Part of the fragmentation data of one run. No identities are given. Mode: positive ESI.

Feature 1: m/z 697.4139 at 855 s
mz,Relative
697.4145,999
190.9011,83
287.1088,54
243.0820,52
240.8942,48
185.0758,46
271.1151,44
271.1504,43
138.9044,41
81.0692,38

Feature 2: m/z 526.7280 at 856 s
mz,Relative
190.9033,999
239.1310,194
208.8964,168
523.3141,165
123.0393,163
307.1758,134
80.9504,124
123.0861,111
206.9204,111
277.1047,106

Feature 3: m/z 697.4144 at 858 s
mz,Relative
697.4120,999
190.9015,104
271.1161,41
283.1107,35
625.3172,31
421.9593,31
429.0880,31
210.0191,29
306.8175,28
546.9671,28

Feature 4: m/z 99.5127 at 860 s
mz,Relative
97.0111,999
88.0046,662
92.9478,175
98.0080,127
93.0034,84

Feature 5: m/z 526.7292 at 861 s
mz,Relative
190.9022,999
191.9043,162
184.0674,155
188.9082,155
181.0737,140
145.1034,117
319.1863,106
208.9183,101
198.8880,99
173.9915,97

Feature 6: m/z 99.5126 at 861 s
mz,Relative
97.0103,999
88.0047,271
89.0036,154
84.9943,62
98.0081,53

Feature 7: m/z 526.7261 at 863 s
mz,Relative
190.9006,999
208.9137,209
175.0343,198
371.8414,154
267.1234,141
281.1385,136
311.1499,136
207.0983,123
524.3067,123
295.1075,120

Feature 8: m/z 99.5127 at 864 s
mz,Relative
97.0103,999
88.0046,491
98.0096,75
96.0095,65
78.9986,56
89.0031,56
86.9455,53

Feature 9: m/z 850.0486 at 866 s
mz,Relative
808.0040,999
184.0765,173
808.9982,155
248.9184,123
850.0478,123
297.9339,97
846.9247,97
175.9876,92
190.8986,84
245.9364,79

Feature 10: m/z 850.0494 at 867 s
mz,Relative
808.0015,999
809.0115,337
850.0418,153
184.0731,147
563.9677,130
243.9404,115
847.6347,86
543.9670,81
431.9425,76
234.9658,73

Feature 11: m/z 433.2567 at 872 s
mz,Relative
433.2581,999
184.0731,266
267.1255,100
306.0984,100
265.1036,91
391.9694,89
228.9452,84
267.0806,84
375.1350,82
132.9893,79

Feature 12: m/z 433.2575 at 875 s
mz,Relative
433.2560,999
184.0749,507
184.8889,245
181.0516,149
253.0877,146
82.9449,140
386.7646,134
147.0020,131
262.8199,128
156.0820,117

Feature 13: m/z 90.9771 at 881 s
mz,Relative
88.0044,999
89.0021,157
78.9991,134
79.9994,28
83.9963,25
78.9317,25

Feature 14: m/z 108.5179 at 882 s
mz,Relative
97.0105,999
106.0145,583
88.0058,376
98.0122,256
87.0078,123
89.0025,109
99.0112,91
78.9973,83
83.9959,75
93.0018,67

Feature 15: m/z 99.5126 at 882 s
mz,Relative
97.0098,999
88.0045,658
98.0075,246
78.9996,178
89.0020,113
83.9974,21
79.9981,13
97.1177,11
84.9464,11

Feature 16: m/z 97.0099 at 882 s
mz,Relative
97.0101,999
88.0040,498
89.0040,145
93.0009,122
78.9296,72

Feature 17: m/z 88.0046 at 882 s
mz,Relative
88.0038,999
76.9326,457
79.9947,119
78.9926,34

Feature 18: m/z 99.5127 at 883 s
mz,Relative
97.0100,999
88.0047,574
98.0076,228
89.0021,142
78.9994,131
83.9971,41
79.9972,34
93.0018,26

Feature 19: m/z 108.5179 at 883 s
mz,Relative
88.0050,999
97.0107,936
106.0148,741
87.0046,597
78.9995,540
98.0077,138
96.0093,133
86.0060,124
83.9985,119
102.9587,97

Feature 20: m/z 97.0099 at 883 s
mz,Relative
97.0097,999
88.0045,869
84.9436,527
84.0031,370
83.9363,294
84.9964,253
87.0041,233

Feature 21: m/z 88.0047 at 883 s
mz,Relative
88.0045,999
77.9989,247
79.0011,217
84.9959,100
83.9964,81

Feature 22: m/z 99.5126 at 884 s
mz,Relative
97.0100,999
88.0046,523
98.0074,252
89.0024,155
78.9995,122
83.9972,39
79.9969,31
87.0052,23
93.0031,19
96.0090,14

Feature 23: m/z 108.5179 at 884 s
mz,Relative
97.0098,999
87.0050,651
98.0122,439
106.0157,312
88.0056,300
96.0101,253
107.0167,159
99.0120,100
100.0147,86
78.9974,82

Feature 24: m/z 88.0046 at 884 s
mz,Relative
88.0050,999
86.0063,505
78.9970,338
76.9338,266
82.9983,209
76.0186,125

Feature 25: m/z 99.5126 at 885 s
mz,Relative
97.0099,999
88.0045,505
98.0075,251
89.0023,107
78.9990,104
96.0100,50
79.9958,26
83.9973,24
87.0043,22
93.0010,21

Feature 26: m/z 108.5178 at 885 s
mz,Relative
87.0047,999
96.0096,569
97.0100,406
98.0141,356
86.0071,292
78.0000,155
82.9967,113
105.0120,99
106.0161,89
99.0141,73

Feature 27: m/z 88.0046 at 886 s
mz,Relative
86.0067,999
88.0041,968
83.9973,443
79.0009,412
77.9992,371

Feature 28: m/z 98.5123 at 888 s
mz,Relative
87.0043,999
96.0095,466
97.0100,286
88.0045,200
77.9988,104
78.9975,51
79.0209,38
81.9381,31
90.9487,31
83.9970,25

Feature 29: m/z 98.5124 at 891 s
mz,Relative
87.0044,999
96.0094,548
97.0096,120
77.9996,101
88.0042,73
82.9966,63
85.0240,26
78.9988,21
90.9466,20
76.0152,14

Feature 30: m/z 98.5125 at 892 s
mz,Relative
87.0045,999
96.0094,695
77.9993,99
97.0101,97
88.0052,76
95.0126,32
88.0260,24
86.0051,13
87.0292,11
85.0223,11

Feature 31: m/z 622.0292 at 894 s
mz,Relative
622.0299,999
540.0004,114
475.9944,49
245.9348,43
477.9924,41
541.0026,38
247.9288,32
225.9301,30
289.9458,29
393.9714,29

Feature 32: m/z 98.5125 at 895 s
mz,Relative
87.0042,999
96.0095,599
77.9987,173
97.0109,39
88.0052,32
86.0067,32
82.9960,28
90.9469,14
95.0120,12
89.0021,11

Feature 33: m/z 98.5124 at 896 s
mz,Relative
87.0045,999
96.0096,680
77.9992,166
97.0099,62
88.0054,51
86.0065,42
82.9945,33
90.9482,14
94.0276,12

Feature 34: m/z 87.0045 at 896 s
mz,Relative
87.0048,999
84.0096,227
77.9973,215
76.9999,86

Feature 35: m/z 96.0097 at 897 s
mz,Relative
87.0044,999
96.0098,424
77.9995,171
86.0072,95
82.9967,51
77.0018,46
81.9379,41
90.9472,36
88.0059,17
89.9400,14

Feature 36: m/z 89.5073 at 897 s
mz,Relative
87.0043,999
77.9995,390
86.0073,225
77.0022,97
88.0034,97
82.9979,80
79.0190,70
81.9376,60
75.9250,36
76.9325,34

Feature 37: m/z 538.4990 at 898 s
mz,Relative
507.5034,999
509.9994,995
498.4915,634
471.7964,561
489.8068,552
453.7874,456
501.0042,388
408.7924,329
527.4930,301
426.7906,292

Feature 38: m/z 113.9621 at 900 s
mz,Relative
113.9642,999
90.9481,740
100.9443,400
98.0074,302
89.0025,264
99.0072,151
108.9584,135
107.0117,108
111.9694,102
108.0115,98

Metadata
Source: Homo sapiens
MS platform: maXis 4G
Preparation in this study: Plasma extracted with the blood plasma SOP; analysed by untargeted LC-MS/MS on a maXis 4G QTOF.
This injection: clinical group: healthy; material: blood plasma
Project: Nobel twin study blood plasma
